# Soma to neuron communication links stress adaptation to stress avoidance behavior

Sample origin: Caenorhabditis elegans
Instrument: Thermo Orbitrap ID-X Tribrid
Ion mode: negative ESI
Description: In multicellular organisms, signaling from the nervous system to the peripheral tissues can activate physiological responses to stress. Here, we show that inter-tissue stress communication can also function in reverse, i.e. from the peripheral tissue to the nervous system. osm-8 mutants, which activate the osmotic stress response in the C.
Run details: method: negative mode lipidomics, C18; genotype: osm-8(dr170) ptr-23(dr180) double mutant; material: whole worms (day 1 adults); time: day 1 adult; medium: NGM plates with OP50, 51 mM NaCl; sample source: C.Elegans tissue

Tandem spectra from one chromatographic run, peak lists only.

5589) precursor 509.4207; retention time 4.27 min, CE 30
Strong | 97.066; 425.079; 493.139; 509.424
Weak | 61.988; 112.001; 156.147; 419.765; 420.941

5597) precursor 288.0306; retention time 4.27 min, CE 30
Strong | 59.014; 227.974
Weak | 60.037; 62.993; 87.009; 203.973; 228.982

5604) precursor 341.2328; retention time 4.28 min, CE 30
Strong | 59.014; 193.090; 341.231

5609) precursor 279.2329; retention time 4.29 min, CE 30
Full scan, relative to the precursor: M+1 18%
Strong | 279.233
Weak | 279.153

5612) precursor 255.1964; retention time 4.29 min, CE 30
Strong | 255.233
Weak | 255.163; 255.201; 255.287; 255.303

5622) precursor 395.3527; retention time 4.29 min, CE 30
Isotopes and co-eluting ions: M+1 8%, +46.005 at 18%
Strong | 76.115; 84.026; 91.610

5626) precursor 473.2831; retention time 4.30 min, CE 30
Strong | 59.014; 87.009; 473.284
Weak | 99.045

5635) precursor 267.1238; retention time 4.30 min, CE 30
Strong | 90.128; 91.057; 102.928; 178.839; 186.799; 249.172

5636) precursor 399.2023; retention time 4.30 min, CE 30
Strong | 59.014; 143.779; 168.929; 181.340

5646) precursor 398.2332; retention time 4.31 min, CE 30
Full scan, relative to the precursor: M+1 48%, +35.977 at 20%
Strong | 398.234
Weak | 61.960; 65.074; 81.093; 324.272

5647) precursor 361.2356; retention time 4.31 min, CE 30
Strong | 57.035; 59.014; 99.046; 279.234

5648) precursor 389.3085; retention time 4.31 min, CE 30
Strong | 59.014
Weak | 87.009

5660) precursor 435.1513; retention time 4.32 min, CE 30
Strong | 59.014; 102.111; 255.233; 321.846; 343.000; 435.154

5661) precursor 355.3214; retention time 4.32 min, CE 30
Strong | 59.014; 100.915; 208.800; 225.152

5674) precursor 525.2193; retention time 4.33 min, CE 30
Strong | 59.014; 174.951; 293.069; 353.039; 465.426

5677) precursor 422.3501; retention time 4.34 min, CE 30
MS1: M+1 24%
Strong | 59.014

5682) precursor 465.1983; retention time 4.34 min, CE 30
Strong | 59.014; 93.946; 293.071

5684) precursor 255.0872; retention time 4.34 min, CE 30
Strong | 255.233
Weak | 255.162; 255.202; 255.287; 255.302

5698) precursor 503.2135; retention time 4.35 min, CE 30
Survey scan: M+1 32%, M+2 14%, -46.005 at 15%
Strong | 503.214
Weak | 55.913; 59.014; 97.066; 390.255; 419.121; 487.185

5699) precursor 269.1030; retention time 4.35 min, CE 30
Strong | 269.177; 269.213; 269.249
Weak | 268.238

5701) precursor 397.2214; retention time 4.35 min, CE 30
Strong | 397.219
Weak | 77.075; 269.713

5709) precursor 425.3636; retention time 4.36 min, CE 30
Strong | 59.014; 101.848; 170.372; 218.782; 425.368

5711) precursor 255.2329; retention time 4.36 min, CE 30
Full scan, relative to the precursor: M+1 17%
Strong | 255.233
Weak | 255.162; 255.201; 255.286; 255.304

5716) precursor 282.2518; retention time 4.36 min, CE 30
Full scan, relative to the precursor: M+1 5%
Strong | 282.252
Weak | 83.095; 105.896; 201.027; 244.977

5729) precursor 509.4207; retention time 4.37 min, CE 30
Strong | 509.422
Weak | 61.988; 73.030; 87.009; 251.197; 263.139; 458.196

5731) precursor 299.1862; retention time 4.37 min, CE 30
Strong | 59.014; 87.009; 95.874; 139.076; 146.094; 217.003; 299.189

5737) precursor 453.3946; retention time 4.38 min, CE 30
Strong | 193.095; 248.178; 453.398
Weak | 260.244; 271.722; 273.185

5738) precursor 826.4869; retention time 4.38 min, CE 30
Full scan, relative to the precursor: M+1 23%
Strong | 88.827; 108.412; 184.728; 281.249; 283.265; 826.498

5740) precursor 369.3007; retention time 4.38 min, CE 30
Strong | 59.014; 112.028; 151.115; 172.874

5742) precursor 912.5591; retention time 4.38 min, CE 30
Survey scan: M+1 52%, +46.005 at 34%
Strong | 100.054; 207.934; 279.234; 281.249; 420.330; 423.693; 430.165; 501.433; 838.528

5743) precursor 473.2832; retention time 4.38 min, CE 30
Strong | 59.014; 87.009; 97.066; 100.900; 143.071; 323.310; 429.199

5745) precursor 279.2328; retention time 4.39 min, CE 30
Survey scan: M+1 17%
Strong | 279.233
Weak | 59.014

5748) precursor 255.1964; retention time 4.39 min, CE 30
Strong | 255.233
Weak | 255.163; 255.201; 255.303

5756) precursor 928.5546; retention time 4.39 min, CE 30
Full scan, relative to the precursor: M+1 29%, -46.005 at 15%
Strong | 112.930; 152.996; 281.249

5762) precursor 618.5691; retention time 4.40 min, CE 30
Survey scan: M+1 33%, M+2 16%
Strong | 255.233; 562.945

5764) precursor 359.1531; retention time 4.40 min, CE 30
Strong | 59.014; 359.154
Weak | 87.009; 100.918; 113.062

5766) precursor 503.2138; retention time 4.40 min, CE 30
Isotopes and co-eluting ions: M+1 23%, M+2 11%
Strong | 56.135; 62.821; 80.578; 489.190

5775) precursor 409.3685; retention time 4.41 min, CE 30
Strong | 53.791; 60.996; 119.503; 409.372

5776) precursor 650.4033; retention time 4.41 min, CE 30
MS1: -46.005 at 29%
Strong | 83.178; 90.992; 240.344; 309.536; 420.043; 428.059

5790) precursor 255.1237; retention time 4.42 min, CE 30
Strong | 255.233
Weak | 255.162; 255.202; 255.287; 255.304

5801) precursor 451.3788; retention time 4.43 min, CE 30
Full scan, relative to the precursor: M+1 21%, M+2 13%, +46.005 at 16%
Strong | 81.356; 451.381

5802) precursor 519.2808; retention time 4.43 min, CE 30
Strong | 59.014; 94.372; 97.066; 116.166; 447.088

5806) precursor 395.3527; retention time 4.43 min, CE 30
Strong | 59.014; 72.062; 73.021; 322.397; 395.356

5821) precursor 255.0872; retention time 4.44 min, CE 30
Strong | 255.233
Weak | 255.163; 255.203; 255.287; 255.303

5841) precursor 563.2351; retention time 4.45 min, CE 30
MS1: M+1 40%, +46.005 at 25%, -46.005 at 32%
Strong | 115.041; 503.214; 504.207

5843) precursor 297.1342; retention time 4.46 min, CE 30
Strong | 57.942

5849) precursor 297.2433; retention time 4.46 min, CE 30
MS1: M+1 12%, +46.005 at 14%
Strong | 297.244
Weak | 59.014

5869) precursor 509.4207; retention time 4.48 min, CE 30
Strong | 59.014; 61.988; 95.094; 509.420

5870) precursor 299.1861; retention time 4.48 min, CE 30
Strong | 59.014; 87.008; 196.976; 217.005; 299.189

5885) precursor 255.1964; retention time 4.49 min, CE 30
Strong | 255.233
Weak | 255.163; 255.202; 255.304

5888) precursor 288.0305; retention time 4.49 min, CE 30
Strong | 59.014; 203.973; 227.973
Weak | 78.041
